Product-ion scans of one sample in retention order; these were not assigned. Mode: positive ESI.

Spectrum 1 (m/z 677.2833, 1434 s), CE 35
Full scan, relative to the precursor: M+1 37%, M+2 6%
strong (>30%): 659.0978
medium (5-30%): 520.2150 557.2828 627.1138 645.1372 660.0754
weak (<5%): 431.3861 499.1824 522.3526 535.2396 541.2274 565.6926 596.4103 601.3696 610.1261 630.8367 641.3083 655.4821

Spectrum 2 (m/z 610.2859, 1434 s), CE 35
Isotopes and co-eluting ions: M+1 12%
strong (>30%): 397.2455 398.2342 448.2493 449.2191 578.3231
medium (5-30%): 195.1165 196.1796 236.0982 365.1695 366.1851 368.2723 369.3253 436.1492 437.1665 577.6964
weak (<5%): 561.1696 592.3314 593.2992

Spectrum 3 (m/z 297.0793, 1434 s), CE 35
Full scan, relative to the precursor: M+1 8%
strong (>30%): 198.0379 279.9352
medium (5-30%): 178.0898 277.1358
weak (<5%): 217.0063 222.0998 235.1218 237.1335 242.1517 250.0959 252.2151 255.0697 262.1433

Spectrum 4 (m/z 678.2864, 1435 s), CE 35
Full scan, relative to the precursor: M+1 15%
strong (>30%): 660.1213
medium (5-30%): 462.0110 497.9256 553.4943 628.1821 646.0522
weak (<5%): 301.0632 319.0073 438.2572 445.2584 555.2495 559.4868 596.1819 597.5132 634.6437 642.2509 653.2213

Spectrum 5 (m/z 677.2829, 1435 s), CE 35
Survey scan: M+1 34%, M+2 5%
strong (>30%): 659.0407
medium (5-30%): 497.1780 520.1339 536.2772 627.1725 645.0139 659.7593
weak (<5%): 206.2357 488.2380 556.3398 559.0734 564.2603 607.6854 631.4382 649.3308 661.2238

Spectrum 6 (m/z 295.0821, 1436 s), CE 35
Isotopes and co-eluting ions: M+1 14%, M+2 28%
strong (>30%): 195.9770 278.0146
medium (5-30%): 176.1158 275.1405
weak (<5%): 215.0003 232.9814 234.9882 240.1194 248.1338 250.1840 253.1819 260.0890

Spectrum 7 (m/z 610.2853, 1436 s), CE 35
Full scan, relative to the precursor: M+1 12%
strong (>30%): 397.1826 398.2122 448.1862 449.2493
medium (5-30%): 195.0894 196.1627 236.1982 365.2921 366.3527 368.3458 369.3602 436.1570 437.2371 577.8349 578.4594 592.2139
weak (<5%): 434.9639 593.2257

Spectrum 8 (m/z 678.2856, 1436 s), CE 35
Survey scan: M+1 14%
strong (>30%): 660.0622
medium (5-30%): 462.0396 480.1740 498.2396 597.0540 628.3367 646.0742 660.7571
weak (<5%): 290.3038 336.0026 483.0526 509.3577 513.1395 524.0446 625.2614 632.2433 643.0377 662.5439

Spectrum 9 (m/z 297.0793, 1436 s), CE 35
strong (>30%): 197.9778 279.9617
medium (5-30%): 178.0904 235.0829 277.1743 278.3085
weak (<5%): 217.1049 222.0728 237.0932 242.0535 250.0969 252.1523 255.1752 262.1304

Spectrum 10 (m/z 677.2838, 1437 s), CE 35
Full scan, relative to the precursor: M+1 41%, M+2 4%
strong (>30%): 645.1431 659.1668
medium (5-30%): 385.1252 469.2850 515.2651 520.1099 592.5093 627.0756 641.1278
weak (<5%): 300.2248 335.9961 424.8831 431.4422 496.6826 522.4297 538.2219 642.2738 661.0027

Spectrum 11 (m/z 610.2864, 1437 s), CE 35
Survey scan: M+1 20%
strong (>30%): 397.2932 398.3782 448.2449 449.2111 578.2573
medium (5-30%): 195.1819 196.1099 236.1749 301.1172 302.2070 365.2546 366.2489 368.2915 369.2955 436.2321 437.2278 592.2761
weak (<5%): 435.3760

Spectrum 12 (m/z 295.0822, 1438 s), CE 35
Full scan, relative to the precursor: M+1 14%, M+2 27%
strong (>30%): 196.0397 278.0168
medium (5-30%): 176.0964 248.0297 275.1091
weak (<5%): 215.0679 220.0777 233.0346 235.0608 240.0973 249.2134 250.1849 253.1005 260.1405

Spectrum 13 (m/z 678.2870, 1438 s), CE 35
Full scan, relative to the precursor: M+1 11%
strong (>30%): 660.1672
medium (5-30%): 317.0821 336.2835 452.9653 462.0435 482.4191 497.9913 516.1888 518.4167 521.2358 579.6089 588.7946 628.0880 641.3229 646.2430 657.4109 662.6382 664.5005

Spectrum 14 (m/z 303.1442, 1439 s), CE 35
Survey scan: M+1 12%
strong (>30%): 215.1742 285.1100
medium (5-30%): 109.1263 127.1457 154.9586 196.9346
weak (<5%): 97.1230 130.9924 257.2100

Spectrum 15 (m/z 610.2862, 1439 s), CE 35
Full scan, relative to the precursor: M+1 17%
strong (>30%): 397.3040 398.3050 448.2434 449.2566 578.1912
medium (5-30%): 195.0905 196.1142 236.2555 301.1125 302.1346 365.2896 366.2155 368.2116 369.2593 436.2300 437.2756
weak (<5%): 237.2596 561.3576

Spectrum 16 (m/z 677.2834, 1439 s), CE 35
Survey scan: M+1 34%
strong (>30%): 520.3143 659.3450
medium (5-30%): 303.2474 373.2864 399.3100 515.2894 516.1546 571.1865 578.2463 582.9344 586.7612 589.7802 594.2474 622.6999 627.2519 645.2175 647.2589 658.5764

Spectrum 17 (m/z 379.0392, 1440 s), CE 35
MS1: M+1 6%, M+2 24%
strong (>30%): 310.9548
medium (5-30%): 309.9612

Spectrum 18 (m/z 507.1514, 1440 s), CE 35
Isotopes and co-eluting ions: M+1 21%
strong (>30%): 345.1009

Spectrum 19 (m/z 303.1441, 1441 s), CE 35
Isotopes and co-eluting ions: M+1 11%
strong (>30%): 215.1041 285.0699
medium (5-30%): 109.0851 127.0742 155.0517 196.9834
weak (<5%): 97.1003

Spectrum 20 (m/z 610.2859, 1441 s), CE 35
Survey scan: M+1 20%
strong (>30%): 397.2484 398.2540 448.2112 449.2941 578.4023
medium (5-30%): 195.1818 236.2009 301.1642 302.2064 365.1618 366.1880 368.3579 369.2344 436.1808 437.1462 577.7551
weak (<5%): 237.1367 464.0021

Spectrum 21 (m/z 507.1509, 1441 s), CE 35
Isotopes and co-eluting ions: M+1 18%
strong (>30%): 345.0887

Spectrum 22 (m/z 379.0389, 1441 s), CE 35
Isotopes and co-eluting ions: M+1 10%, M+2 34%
strong (>30%): 309.9850 310.9611

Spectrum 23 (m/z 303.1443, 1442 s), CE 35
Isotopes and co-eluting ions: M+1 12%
strong (>30%): 215.0686 285.0680
medium (5-30%): 109.0198 127.1342 155.0458 197.0074
weak (<5%): 97.0512

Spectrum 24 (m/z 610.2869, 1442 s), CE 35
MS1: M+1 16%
strong (>30%): 397.1621 398.1988 448.1524 449.2485 578.2776
medium (5-30%): 195.0674 196.1381 236.1461 301.2443 302.2512 365.2288 366.2710 369.2878 436.1390 437.1803
weak (<5%): 237.2989 368.1968 593.3254

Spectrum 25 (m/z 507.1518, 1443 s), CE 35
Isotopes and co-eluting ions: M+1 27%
strong (>30%): 345.1310
weak (<5%): 489.3682

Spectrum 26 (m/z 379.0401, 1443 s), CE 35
strong (>30%): 309.9961 310.9599

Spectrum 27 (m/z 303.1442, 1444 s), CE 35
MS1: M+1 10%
strong (>30%): 215.0907 285.0653
medium (5-30%): 109.0035 127.1195 155.0013 197.1000
weak (<5%): 97.1058

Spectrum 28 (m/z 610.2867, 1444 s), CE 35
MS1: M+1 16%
strong (>30%): 397.1852 398.2272 448.2074 449.2781 578.3657
medium (5-30%): 195.0730 196.1289 236.1064 365.2604 366.3334 368.1904 369.2632 436.1984 437.2652
weak (<5%): 237.2963 301.0753 302.2206 435.3966

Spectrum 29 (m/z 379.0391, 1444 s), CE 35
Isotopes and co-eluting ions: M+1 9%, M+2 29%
strong (>30%): 310.9905
medium (5-30%): 310.0182

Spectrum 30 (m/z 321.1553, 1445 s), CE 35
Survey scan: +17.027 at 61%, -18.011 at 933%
strong (>30%): 265.1533 280.2009 303.2215 311.8051
medium (5-30%): 145.1333 156.0892 163.1261 177.2043 196.1758 196.8018 209.0426 233.1616 249.2103 276.9255 289.1644 294.2426 298.2045 304.1572

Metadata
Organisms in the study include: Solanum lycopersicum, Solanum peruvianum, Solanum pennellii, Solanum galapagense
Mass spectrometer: LTQ-FT (Thermo Fisher Scientific)
Run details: tissue: fruit; organism: Solanum pennellii; cultivar: LA0716
Dataset: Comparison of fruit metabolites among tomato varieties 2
